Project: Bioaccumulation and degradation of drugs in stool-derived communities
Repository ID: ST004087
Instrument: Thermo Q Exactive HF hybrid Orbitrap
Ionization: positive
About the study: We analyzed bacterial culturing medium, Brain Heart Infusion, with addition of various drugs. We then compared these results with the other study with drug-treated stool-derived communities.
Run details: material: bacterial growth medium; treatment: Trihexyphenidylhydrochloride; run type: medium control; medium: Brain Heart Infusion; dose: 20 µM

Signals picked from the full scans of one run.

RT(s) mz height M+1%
173 515.3181 4.5e5 -
173 318.2029 4.5e5 -
173 241.1296 4.3e5 -
173 608.2963 3.6e5 -
173 362.1925 3.4e5 -
173 179.1285 4.1e6 17
173 549.3036 3.7e6 25
173 360.6875 2.6e6 34
173 402.2462 2.2e6 19
173 422.2505 2.0e6 21
173 416.2619 1.6e6 -
173 388.2558 1.3e6 -
173 111.5591 1.3e6 -
173 383.2038 1.3e6 -
173 617.6511 1.2e6 126
173 198.0874 1.1e6 -
173 425.7249 1.1e6 49
173 147.5873 1.0e6 -
173 462.2198 1.0e6 -
173 546.2404 9.9e5 -
173 455.2254 8.6e5 -
173 589.2830 8.2e5 -
173 460.2761 6.6e5 -
173 61.5447 6.2e5 -
173 547.2908 6.1e5 -
173 548.2934 5.4e5 -
173 68.5461 5.4e5 -
173 68.5472 4.8e5 -
173 318.6773 4.8e5 -
173 612.3712 4.7e5 -
173 402.1982 4.6e5 -
173 499.2988 4.4e5 -
173 247.1783 4.3e5 -
173 229.1547 4.2e5 -
173 61.5457 4.2e5 -
173 586.2831 3.7e5 -
173 205.0820 3.9e6 10
173 679.3527 3.6e6 36
173 331.2089 3.5e6 -
173 275.1552 2.0e6 -
173 348.1404 1.9e6 -
173 345.1769 1.7e6 -
173 374.2397 1.6e6 -
173 472.2899 1.2e6 -
173 413.7629 1.1e6 -
173 225.1235 9.5e5 -
173 521.2772 7.3e5 97
173 489.2308 7.0e5 -
173 386.2035 7.0e5 -
173 474.2674 6.2e5 -
173 764.3646 6.1e5 -
173 370.1723 5.2e5 -
173 224.1395 5.0e5 -
173 257.1610 4.4e5 -
173 223.0747 4.2e5 -
173 363.2008 4.2e5 -
173 621.8184 3.4e5 -
174 338.1824 3.4e6 -
174 189.1347 2.9e6 -
174 163.0714 2.9e6 -
174 180.0867 2.3e6 -
174 74.0241 2.1e6 -
174 382.6861 2.0e6 36
174 201.0870 1.7e6 -
174 312.1670 1.3e6 -
174 485.7719 8.7e5 36
174 504.2487 7.9e5 -
174 802.4460 7.7e5 46
174 406.1823 7.0e5 -
174 489.2766 6.7e5 85
174 187.0714 6.2e5 -
174 323.1448 5.7e5 -
174 275.1351 4.7e5 -
174 401.1778 4.6e5 -
174 116.0345 4.4e6 -
174 328.1061 3.3e6 11
174 373.1718 2.9e6 -
174 631.2756 1.6e6 -
174 545.2561 8.6e5 -
174 368.6975 7.4e5 34
174 522.2666 6.8e5 -
174 581.8153 6.1e5 -
174 304.6516 5.9e5 -
174 339.1401 5.6e5 -
174 437.2142 4.8e5 -
174 449.1878 4.7e5 -
174 388.1825 4.6e5 -
174 401.7269 4.4e5 -
174 725.3600 4.3e5 -
174 240.0973 3.9e5 -
174 336.6914 3.8e5 -
174 418.1931 3.7e5 -
174 263.6349 3.6e5 -
174 70.0292 3.4e5 -
174 729.0301 3.3e5 -
174 306.6898 3.2e5 -
175 157.1085 4.4e6 15
175 310.1762 4.2e6 13
175 178.0710 3.5e6 -
175 324.0593 3.4e6 12
175 282.1184 3.4e6 -
175 259.1401 3.3e6 -
175 133.5843 2.8e6 -
175 204.0979 2.7e6 -
175 192.0867 1.8e6 -
175 274.1035 1.8e6 -
175 561.2515 1.4e6 24
175 112.0508 1.1e6 -
175 405.7111 1.1e6 44
175 208.0817 9.0e5 -
175 411.1617 8.7e5 -
175 556.2988 8.6e5 50
175 306.1296 7.7e5 -
175 222.0973 7.5e5 -
175 546.2883 6.7e5 -
175 523.2248 6.5e5 -
175 317.1457 6.2e5 -
175 264.1190 5.6e5 -
175 185.1159 4.7e5 -
175 886.4146 4.5e5 -
175 392.1660 4.3e5 -
175 283.1037 4.1e5 -
175 132.0656 3.9e5 -
175 413.2142 3.4e5 -
175 235.0925 4.7e6 8
175 295.1137 4.2e6 13
175 305.1455 3.7e6 12
175 262.1035 2.6e6 -
175 161.1285 2.0e6 -
175 250.0922 2.0e6 -
175 220.0816 1.8e6 -
175 403.2302 1.7e6 -
175 646.3230 1.7e6 181
175 231.0977 1.6e6 -
175 238.0922 1.4e6 -
175 259.0926 1.3e6 -
175 381.7110 1.1e6 -
175 309.1293 1.0e6 -
175 249.1452 9.9e5 -
175 408.2095 9.7e5 -
175 292.1027 9.3e5 -
175 253.0853 8.9e5 -
175 378.1508 8.4e5 -
175 555.2051 7.9e5 -
175 389.2153 7.3e5 -
175 324.1842 7.3e5 -
175 347.1559 6.7e5 -
175 197.0923 5.5e5 -
175 171.1128 5.4e5 -
175 279.1187 5.4e5 -
175 667.3297 5.0e5 -
175 590.2981 4.8e5 -
175 279.1979 4.4e5 -
175 172.1080 4.3e5 -
175 441.2094 3.7e5 -
175 390.9208 3.2e5 -
175 276.1191 4.9e6 12
175 253.1296 3.9e6 16
175 143.1054 3.5e6 -
175 303.2027 3.4e6 16
175 136.5896 2.8e6 -
175 285.2034 2.5e6 -
175 435.1726 9.2e5 -
175 313.1746 9.0e5 -
175 344.2006 7.3e5 -
175 277.6560 6.3e5 -
175 476.2718 5.1e5 -
175 342.1774 5.0e5 -
175 323.6652 4.9e5 -
175 389.1666 4.8e5 -
176 234.1085 4.0e6 10
176 375.2240 3.9e6 -
176 364.0654 3.8e6 -
176 476.1989 3.6e6 17
176 361.2198 1.3e6 -
176 589.3096 1.2e6 79
176 361.2082 1.1e6 -
176 152.0568 1.1e6 -
176 251.1917 1.1e6 -
176 404.2506 9.3e5 -
176 436.2407 6.9e5 -
176 400.7186 6.4e5 -
176 490.2865 4.5e5 -
176 272.1718 4.5e6 16
176 157.0744 3.3e6 -
176 446.2607 3.3e6 21
176 261.1194 1.3e6 -
176 193.0820 1.3e6 -
176 221.0768 1.2e6 -
176 414.2465 1.2e6 -
176 83.0608 1.1e6 -
176 416.2620 1.1e6 -
176 93.0451 1.1e6 -
176 95.0607 1.0e6 -
176 408.2343 9.2e5 -
176 695.6737 8.6e5 146
176 427.2297 8.2e5 -
176 290.2074 7.4e5 -
176 440.2385 7.2e5 -
176 321.2211 4.8e5 -
176 460.2516 4.5e5 -
176 597.8073 4.0e5 -
176 484.2514 3.9e5 -
176 292.1140 3.9e5 -
176 144.1019 3.6e5 -
177 257.1973 2.4e6 -
177 675.2833 1.6e6 29
177 400.2308 1.6e6 -
177 252.1344 1.6e6 -
177 260.1718 1.4e6 -
177 315.2028 1.4e6 -
177 360.2242 1.4e6 -
177 112.0872 1.1e6 -
177 582.3014 9.8e5 80
177 181.1566 9.1e5 -
177 432.2443 9.1e5 -
177 265.2388 6.4e5 -
177 395.2038 4.2e5 -
177 462.2555 3.9e5 -
177 158.0925 3.5e6 -
177 257.1245 2.4e6 -
177 457.2771 2.0e6 31
177 336.1403 1.6e6 -
177 675.3303 1.4e6 28
177 175.7701 1.1e6 -
177 275.1793 7.6e5 -
177 734.8719 7.3e5 -
177 315.7128 7.2e5 -
177 388.2306 6.4e5 -
177 232.1659 5.2e5 -
177 113.0712 4.8e5 -
177 108.0559 4.3e5 -
178 263.0875 2.1e6 -
178 577.2472 1.8e6 39
178 322.7083 1.3e6 -
178 574.8068 1.1e6 -
178 147.6140 1.0e6 -
178 174.1350 1.0e6 -
178 146.6142 9.9e5 -
178 438.7363 6.9e5 -
178 329.1933 6.7e5 -
178 335.1563 6.4e5 -
178 533.2938 6.0e5 -
178 293.2183 2.4e6 -
178 138.1366 2.1e6 -
178 101.1077 1.3e6 -
178 112.0759 1.1e6 -
178 131.0835 1.1e6 -
178 92.1314 8.8e5 -
178 102.0917 8.4e5 -
178 301.1872 7.2e5 -
178 669.3519 7.0e5 94
178 398.2404 5.7e5 -
178 146.1290 5.3e5 -
178 503.2820 4.3e5 -
178 111.0920 4.2e5 -
178 86.0968 4.5e6 -
178 396.2369 3.6e6 40
178 490.2146 3.4e6 20
178 213.0983 3.2e6 -
178 430.2413 3.1e6 24
178 372.2242 2.5e6 -
178 317.1933 1.9e6 -
178 70.0657 1.6e6 -
178 313.1872 1.4e6 -
178 191.0663 9.4e5 -
178 611.3045 9.3e5 75
178 258.1871 7.6e5 -
178 244.1840 7.4e5 -
178 431.2615 6.4e5 -
178 154.1569 6.0e5 -
178 416.2505 5.2e5 -
178 61.5384 5.0e5 -
178 475.2879 4.9e5 -
179 247.6581 3.4e6 -
179 257.2337 3.3e6 21
179 289.1872 3.2e6 -
179 494.3086 2.6e6 24
179 391.2010 2.2e6 -
179 533.2754 1.4e6 -
179 219.1471 7.0e5 -
179 231.6229 6.7e5 -
179 425.2622 5.1e5 -
179 609.2999 4.5e5 -
179 391.1460 2.7e6 -
179 285.1195 1.6e6 -
179 657.3290 1.4e6 -
179 558.3254 1.1e6 -
179 411.2169 1.1e6 -
179 493.1779 9.2e5 -
179 477.7510 7.8e5 -
179 517.2740 7.1e5 -
179 402.2344 6.9e5 -
179 120.6074 6.6e5 -
179 390.2348 6.1e5 -
179 298.1820 5.1e5 -
179 80.0499 4.3e5 -
179 99.0920 4.2e5 -
179 467.2912 4.2e5 -
179 200.1395 3.7e5 -
179 144.0732 3.5e5 -
179 327.2208 3.3e5 -
179 321.1407 4.2e6 12
179 319.1977 2.7e6 14
179 262.1035 1.9e6 -
179 375.1989 1.5e6 -
179 522.7647 1.3e6 61
179 662.8231 1.3e6 99
179 347.2043 1.2e6 -
179 260.0531 1.2e6 -
179 695.3417 1.1e6 -
179 447.2566 8.3e5 -
179 249.0718 7.8e5 -
179 225.6449 7.7e5 -
179 549.2466 6.7e5 -
179 267.1565 6.5e5 -
179 64.0327 6.4e5 -
179 461.2721 6.1e5 -
179 443.2614 5.0e5 -
179 127.0867 4.6e5 -
179 64.0337 4.4e5 -
179 239.6478 4.2e5 -
179 474.2565 3.9e5 -
179 414.2594 3.6e5 -
179 64.0884 3.5e5 -
179 318.1772 3.4e5 -
180 347.1928 3.6e6 13
180 318.1298 1.7e6 -
180 219.1340 1.6e6 -
180 222.6557 1.5e6 -
180 416.2254 1.4e6 -
180 416.2981 1.3e6 -
180 221.0768 1.2e6 -
180 314.1462 1.2e6 -
180 578.7959 1.0e6 -
180 418.2293 5.8e5 -
180 377.2153 5.1e5 -
180 406.1573 4.9e5 -
180 588.2923 4.8e5 -
180 384.2061 4.6e5 -
180 405.7452 4.5e5 -
180 458.2359 4.4e5 -
180 258.1742 4.3e5 -
180 587.2929 4.2e5 -
180 331.1977 3.6e5 -
180 62.0395 3.3e5 -
180 208.6527 3.1e6 19
180 266.1788 3.1e6 33
180 319.1613 2.1e6 12
180 251.1666 2.0e6 -
180 388.2920 1.8e6 -
180 194.6497 1.5e6 -
180 294.1481 1.4e6 -
180 473.2723 1.3e6 26
180 489.2668 1.1e6 25
180 244.1715 1.0e6 -
180 662.3184 9.4e5 -
180 230.1682 9.1e5 -
180 226.0822 6.7e5 -
180 376.1464 6.2e5 -
180 322.1544 5.4e5 -
180 349.2080 4.9e5 -
181 270.1198 3.1e6 10
181 338.5130 2.1e6 61
181 333.1883 2.0e6 -
181 346.2087 1.3e6 -
181 523.7529 1.0e6 49
181 163.1078 8.9e5 -
181 429.2459 6.8e5 -
181 405.2104 6.6e5 -
181 233.1246 5.6e5 -
181 279.6772 5.6e5 -
181 287.2442 5.5e5 -
181 287.6813 5.5e5 -
181 434.2373 4.9e5 -
181 445.3132 4.9e5 -
181 256.6447 4.3e5 -
181 323.2004 4.3e5 46
181 459.3292 3.3e5 -
181 377.1305 4.0e6 14
181 361.1832 1.7e6 -
181 649.8198 1.5e6 71
181 467.7410 1.3e6 55
181 277.1507 1.3e6 -
181 215.6480 1.1e6 -
181 654.3574 9.7e5 -
181 473.3449 8.5e5 -
181 237.1759 8.0e5 -
181 273.1737 7.5e5 -
181 374.2149 6.8e5 -
181 409.7348 6.7e5 31
181 244.1238 5.9e5 -
181 363.1991 5.7e5 -
181 525.3154 5.1e5 -
181 418.2045 4.8e5 -
181 294.6893 4.7e5 -
181 459.2567 4.3e5 -
181 487.2422 4.3e5 -
181 408.2092 4.2e5 -
181 803.3773 4.2e5 -
